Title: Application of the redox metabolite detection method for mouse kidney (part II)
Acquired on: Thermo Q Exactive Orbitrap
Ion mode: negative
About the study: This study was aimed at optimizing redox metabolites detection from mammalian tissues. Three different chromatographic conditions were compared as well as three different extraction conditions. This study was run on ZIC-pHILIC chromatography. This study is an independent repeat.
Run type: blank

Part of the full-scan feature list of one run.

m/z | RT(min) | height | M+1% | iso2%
84.009 | 12.28 | 6.8e5 | - | -
94.981 | 12.32 | 5.8e6 | - | -
96.977 | 12.32 | 2.2e5 | - | -
135.971 | 12.50 | 3.1e5 | - | -
256.890 | 12.50 | 1.1e5 | - | -
100.986 | 12.54 | 8.3e5 | - | -
154.947 | 12.54 | 5.0e5 | - | -
172.917 | 12.54 | 6.9e4 | - | -
90.971 | 12.61 | 6.4e5 | - | -
96.970 | 12.65 | 1.0e5 | - | -
94.993 | 12.68 | 1.9e5 | - | -
394.851 | 12.68 | 9.7e4 | - | -
90.971 | 12.72 | 6.2e5 | - | -
138.942 | 12.75 | 1.1e5 | - | -
143.108 | 12.79 | 5.7e5 | - | -
238.870 | 12.79 | 1.4e5 | - | -
237.871 | 12.79 | 1.4e5 | - | -
234.872 | 12.79 | 1.2e5 | - | -
239.871 | 12.79 | 9.5e4 | - | -
91.022 | 12.86 | 6.3e5 | - | -
96.977 | 12.86 | 2.0e5 | - | -
240.871 | 12.86 | 1.6e5 | - | -
242.873 | 12.86 | 7.0e4 | - | -
143.108 | 12.94 | 5.2e5 | - | -
156.943 | 12.97 | 6.7e5 | - | -
90.971 | 12.97 | 6.3e5 | - | -
122.968 | 12.97 | 5.9e5 | - | -
148.962 | 12.97 | 6.0e4 | - | -
296.883 | 13.26 | 7.5e4 | - | -
91.022 | 13.34 | 6.9e5 | - | -
116.929 | 13.34 | 6.6e5 | - | -
306.898 | 13.34 | 8.8e4 | - | -
94.981 | 13.37 | 5.5e6 | - | -
90.971 | 13.41 | 6.3e5 | - | -
143.108 | 13.44 | 5.7e5 | - | -
90.971 | 13.52 | 6.5e5 | - | -
122.968 | 13.52 | 5.9e5 | - | -
297.153 | 13.52 | 6.7e4 | - | -
116.929 | 13.55 | 8.3e5 | - | -
112.999 | 13.55 | 6.0e4 | - | -
84.009 | 13.59 | 5.6e5 | - | -
246.930 | 13.59 | 1.4e5 | 12 | -
156.943 | 13.63 | 6.7e5 | - | -
220.936 | 13.66 | 1.1e5 | - | -
260.929 | 13.66 | 6.7e4 | - | -
122.968 | 13.70 | 5.5e5 | - | -
100.986 | 13.74 | 9.2e5 | - | -
238.889 | 13.81 | 8.4e4 | - | -
268.924 | 13.84 | 8.8e4 | - | -
94.981 | 13.88 | 5.0e6 | - | -
96.977 | 13.92 | 2.0e5 | - | -
234.933 | 13.92 | 6.4e4 | - | -
76.970 | 13.99 | 3.8e5 | - | -
84.009 | 14.04 | 6.8e5 | - | -
117.929 | 14.09 | 6.5e5 | - | -
96.977 | 14.11 | 1.9e5 | - | -
169.087 | 14.21 | 6.0e4 | - | -
84.009 | 14.26 | 6.3e5 | - | -
257.925 | 14.26 | 6.0e4 | - | -
117.929 | 14.29 | 1.1e6 | - | -
196.903 | 14.29 | 3.5e5 | - | -
91.022 | 14.31 | 6.7e5 | - | -
143.108 | 14.31 | 6.2e5 | - | -
115.076 | 14.31 | 4.2e5 | - | -
134.973 | 14.31 | 8.0e4 | - | -
239.060 | 14.31 | 7.9e4 | - | -
74.994 | 14.34 | 1.2e5 | - | -
116.924 | 14.34 | 6.1e4 | - | -
260.929 | 14.34 | 6.0e4 | - | -
273.883 | 14.36 | 2.9e5 | 9 | 8
240.871 | 14.36 | 1.6e5 | - | -
274.880 | 14.36 | 1.3e5 | - | -
156.921 | 14.36 | 1.3e5 | - | -
350.861 | 14.39 | 2.1e5 | - | -
224.083 | 14.39 | 6.3e4 | - | -
368.871 | 14.41 | 1.1e5 | - | -
116.924 | 14.41 | 7.0e4 | - | -
284.867 | 14.41 | 6.0e4 | - | -
117.929 | 14.44 | 1.2e6 | - | -
91.022 | 14.46 | 7.1e5 | - | -
138.911 | 14.49 | 1.9e5 | - | -
176.895 | 14.49 | 6.4e4 | - | -
99.926 | 14.56 | 1.1e5 | - | -
234.872 | 14.56 | 9.5e4 | - | -
107.934 | 14.56 | 6.0e4 | - | -
117.929 | 14.59 | 1.2e6 | - | -
84.009 | 14.59 | 6.4e5 | - | -
216.854 | 14.59 | 9.3e4 | - | -
116.933 | 14.59 | 7.8e4 | - | -
178.903 | 14.61 | 1.7e5 | - | -
238.870 | 14.61 | 1.2e5 | - | -
317.890 | 14.61 | 8.5e4 | - | -
236.870 | 14.63 | 6.6e4 | - | -
194.906 | 14.64 | 7.8e6 | - | -
114.934 | 14.64 | 5.6e5 | - | -
192.911 | 14.64 | 4.4e5 | - | -
244.875 | 14.64 | 1.3e5 | - | -
237.871 | 14.64 | 1.3e5 | - | -
118.933 | 14.64 | 1.1e5 | - | -
290.894 | 14.66 | 9.8e4 | - | -
172.886 | 14.66 | 6.0e4 | - | -
434.843 | 14.69 | 6.8e4 | - | -
131.035 | 14.69 | 6.0e4 | - | -
116.929 | 14.71 | 1.1e7 | - | -
117.929 | 14.71 | 1.3e6 | - | -
100.986 | 14.71 | 8.1e5 | - | -
316.890 | 14.71 | 2.3e5 | - | -
212.879 | 14.71 | 6.2e4 | - | -
118.927 | 14.74 | 3.4e5 | - | -
99.926 | 14.74 | 1.0e5 | - | -
272.883 | 14.79 | 1.4e6 | - | -
195.906 | 14.81 | 1.3e6 | - | -
117.929 | 14.81 | 1.3e6 | - | -
84.009 | 14.81 | 7.3e5 | - | -
94.993 | 14.81 | 3.3e5 | - | -
105.936 | 14.81 | 1.0e5 | - | -
239.871 | 14.81 | 7.7e4 | - | -
90.971 | 14.84 | 6.1e5 | - | -
75.045 | 14.84 | 6.1e4 | - | -
315.894 | 14.84 | 6.0e4 | - | -
100.986 | 14.86 | 8.3e5 | - | -
351.861 | 14.86 | 7.5e4 | - | -
188.954 | 14.86 | 5.8e4 | - | -
117.929 | 14.89 | 1.1e6 | - | -
96.977 | 14.89 | 1.6e5 | - | -
242.873 | 14.89 | 7.6e4 | - | -
270.889 | 14.89 | 7.2e4 | - | -
116.924 | 14.89 | 6.8e4 | - | -
73.029 | 14.91 | 2.7e5 | - | -
278.850 | 14.91 | 6.6e4 | - | -
157.123 | 14.94 | 7.8e5 | - | -
260.929 | 14.94 | 6.0e4 | - | -
116.933 | 14.96 | 6.3e4 | - | -
134.047 | 15.01 | 5.8e4 | - | -
238.889 | 15.04 | 1.1e5 | - | -
135.030 | 15.04 | 7.5e4 | - | -
117.929 | 15.06 | 1.1e6 | - | -
84.009 | 15.06 | 6.2e5 | - | -
143.916 | 15.09 | 1.5e5 | - | -
317.890 | 15.16 | 6.6e4 | - | -
105.936 | 15.21 | 1.1e5 | - | -
145.123 | 15.24 | 7.1e4 | - | -
90.971 | 15.26 | 6.5e5 | - | -
116.924 | 15.29 | 6.9e4 | - | -
133.087 | 15.31 | 8.8e4 | - | -
75.009 | 15.34 | 1.3e5 | - | -
73.029 | 15.36 | 2.9e5 | - | -
176.895 | 15.41 | 6.1e4 | - | -
117.929 | 15.49 | 1.1e6 | - | -
96.977 | 15.49 | 1.7e5 | - | -
140.966 | 15.49 | 1.5e5 | - | -
196.910 | 15.49 | 1.4e5 | - | -
238.889 | 15.49 | 8.1e4 | - | -
116.933 | 15.51 | 7.3e4 | - | -
154.947 | 15.56 | 1.4e5 | - | -
91.022 | 15.58 | 6.7e5 | - | -
157.123 | 15.58 | 6.1e5 | - | -
155.108 | 15.61 | 6.6e4 | - | -
116.924 | 15.61 | 6.2e4 | - | -
121.029 | 15.63 | 4.6e5 | - | -
135.030 | 15.66 | 7.3e4 | - | -
90.971 | 15.68 | 6.8e5 | - | -
131.035 | 15.68 | 6.4e4 | - | -
250.145 | 15.68 | 6.1e4 | - | -
100.986 | 15.73 | 7.4e5 | - | -
265.148 | 15.73 | 7.4e4 | - | -
242.873 | 15.73 | 7.1e4 | - | -
117.929 | 15.78 | 1.0e6 | - | -
105.936 | 15.81 | 1.2e5 | - | -
134.973 | 15.81 | 6.2e4 | - | -
118.041 | 15.83 | 6.5e4 | - | -
115.921 | 15.83 | 5.9e4 | - | -
94.993 | 15.88 | 4.8e5 | - | -
119.050 | 15.88 | 5.9e4 | - | -
117.929 | 15.91 | 9.6e5 | - | -
84.009 | 15.91 | 8.9e5 | - | -
105.936 | 15.96 | 1.1e5 | - | -
239.871 | 15.96 | 6.4e4 | - | -
220.936 | 15.98 | 7.8e4 | - | -
100.986 | 16.03 | 8.1e5 | - | -
90.971 | 16.03 | 6.2e5 | - | -
117.929 | 16.06 | 9.4e5 | - | -
84.009 | 16.06 | 9.1e5 | - | -
122.968 | 16.06 | 5.1e5 | - | -
96.977 | 16.11 | 1.5e5 | - | -
140.966 | 16.16 | 1.3e5 | - | -
84.009 | 16.23 | 8.7e5 | - | -
410.825 | 16.26 | 5.9e4 | - | -
90.971 | 16.36 | 5.8e5 | - | -
96.977 | 16.36 | 1.5e5 | - | -
169.087 | 16.36 | 6.4e4 | - | -
99.926 | 16.38 | 8.5e4 | - | -
414.846 | 16.38 | 7.0e4 | 26 | -
143.108 | 16.41 | 6.3e5 | - | -
239.140 | 16.41 | 5.9e4 | - | -
75.009 | 16.46 | 1.1e5 | - | -
129.019 | 16.46 | 9.5e4 | - | -
143.108 | 16.48 | 6.5e5 | - | -
100.986 | 16.53 | 8.1e5 | - | -
90.971 | 16.53 | 6.9e5 | - | -
